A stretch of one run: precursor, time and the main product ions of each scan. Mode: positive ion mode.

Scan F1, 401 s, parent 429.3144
429.313 56
409.096 4
397.255 5
329.275 4
294.132 4
288.157 5
265.061 4
251.191 4
244.834 5
226.941 29
212.190 6
163.139 5
158.950 58
119.069 6
97.083 6
95.030 5
91.036 6
90.957 100

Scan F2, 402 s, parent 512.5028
512.499 51
510.296 4
499.234 5
422.474 4
377.241 9
377.176 4
336.985 5
316.185 5
284.289 5
284.259 17
283.254 100
276.270 4
274.267 19
257.259 25
256.252 86
255.222 5
255.197 6
242.836 5
209.065 6
184.872 6
176.015 6
175.017 5
128.936 17
121.080 5
102.073 6
88.054 8

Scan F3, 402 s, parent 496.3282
496.321 7
494.491 5
494.285 5
450.169 4
381.281 6
362.954 7
362.922 5
360.314 6
357.123 5
346.785 6
297.213 5
292.894 6
253.869 6
252.869 9
230.923 6
230.238 3
226.940 100
226.868 4
224.873 6
183.021 6
175.102 7
174.980 5
163.094 6
158.949 90
137.081 8
90.957 58
83.039 12

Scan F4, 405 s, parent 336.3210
321.307 19
296.321 21
265.241 10
233.212 9
205.183 16
194.171 11
191.170 9
170.143 14
168.133 10
166.155 9
156.122 17
153.109 9
149.118 15
142.105 28
139.098 35
137.126 12
135.099 20
128.092 10
125.112 10
125.079 11
124.071 9
123.100 14
121.084 37
114.071 27
111.099 21
111.062 22
109.084 23
107.065 18
100.057 38
97.082 43
97.046 27
95.065 32
86.040 22
83.065 100
81.050 48
77.020 10

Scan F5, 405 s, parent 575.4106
575.409 100
573.125 5
557.494 6
469.354 4
446.733 7
442.727 6
438.206 5
378.896 5
351.109 5
348.780 10
347.790 3
336.848 6
313.273 9
305.018 3
304.223 5
292.114 7
266.965 5
242.926 7
226.940 6
203.059 5
200.937 13
185.881 6
184.872 11
154.958 10
128.936 10
90.956 7
87.024 5
82.926 4

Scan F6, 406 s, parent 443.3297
443.329 100
412.184 5
389.210 7
384.955 6
365.186 6
262.854 15
261.133 8
226.874 6
174.936 5
158.951 7
128.937 7
103.966 6

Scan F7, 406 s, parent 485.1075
485.111 100
449.234 10
443.307 10
438.265 10
437.264 30
425.176 6
393.169 8
357.144 10
308.815 14
302.136 9
284.803 12
283.253 15
282.884 10
277.044 8
269.070 14
256.225 11
247.065 10
244.834 11
241.264 12
228.176 8
225.068 13
213.003 14
184.879 9
158.948 11

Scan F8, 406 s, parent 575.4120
575.410 100
573.835 5
572.371 5
516.926 6
515.345 5
463.267 3
443.344 4
443.306 4
443.247 4
438.259 4
437.264 5
437.191 6
430.338 5
385.076 5
371.154 4
343.217 5
308.222 5
304.846 7
272.254 4
207.200 5
205.109 6
200.937 8

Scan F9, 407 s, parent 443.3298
443.331 100
441.201 5
428.202 5
395.368 3
390.208 6
389.223 4
376.311 4
373.180 4
299.188 6
261.121 5
240.219 5
184.871 6
128.941 15
95.102 4
94.978 5

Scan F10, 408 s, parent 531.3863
531.385 100
529.526 3
529.453 6
529.368 4
529.326 4
528.493 3
528.155 3
458.798 6
433.257 4
346.787 3
331.199 5
325.132 6
323.099 3
312.282 3
311.287 3
299.713 3
290.260 5
283.253 36
235.115 4
231.144 6
226.946 10
200.939 8
196.160 4
194.925 4
158.950 14
122.964 5
90.956 19

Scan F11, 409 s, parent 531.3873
531.384 100
529.385 4
528.499 6
487.338 5
478.930 3
475.367 3
433.185 4
419.205 5
383.182 4
371.164 5
361.263 5
329.232 6
324.950 6
311.285 11
284.847 5
284.800 5
284.256 16
283.258 18
282.254 3
281.808 5
256.253 11
249.100 7
233.091 4
226.938 5
216.932 8
200.941 20
198.113 5
190.916 4
185.877 5
184.875 12
172.866 6
158.950 14
143.929 3
121.013 4
104.985 4
90.958 16

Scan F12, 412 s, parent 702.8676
634.157 2
612.549 3
605.557 3
502.779 2
475.288 2
438.881 3
433.837 2
432.918 2
432.836 2
430.919 3
430.845 3
427.108 3
375.923 2
369.852 3
367.178 2
366.829 4
363.252 3
362.920 11
362.852 3
362.189 3
361.236 2
359.884 2
326.912 2
299.176 3
294.856 3
250.167 2
242.839 2
234.947 2
227.946 4
226.940 100
226.867 4
198.981 2
184.026 2
159.957 3
158.949 22
90.959 9

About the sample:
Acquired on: maXis
Run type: medium control
Method: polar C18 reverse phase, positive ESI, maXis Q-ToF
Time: 72 h anaerobic incubation
Medium: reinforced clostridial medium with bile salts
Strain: Gardnerella vaginalis JCP7276
Extract: methanol
Data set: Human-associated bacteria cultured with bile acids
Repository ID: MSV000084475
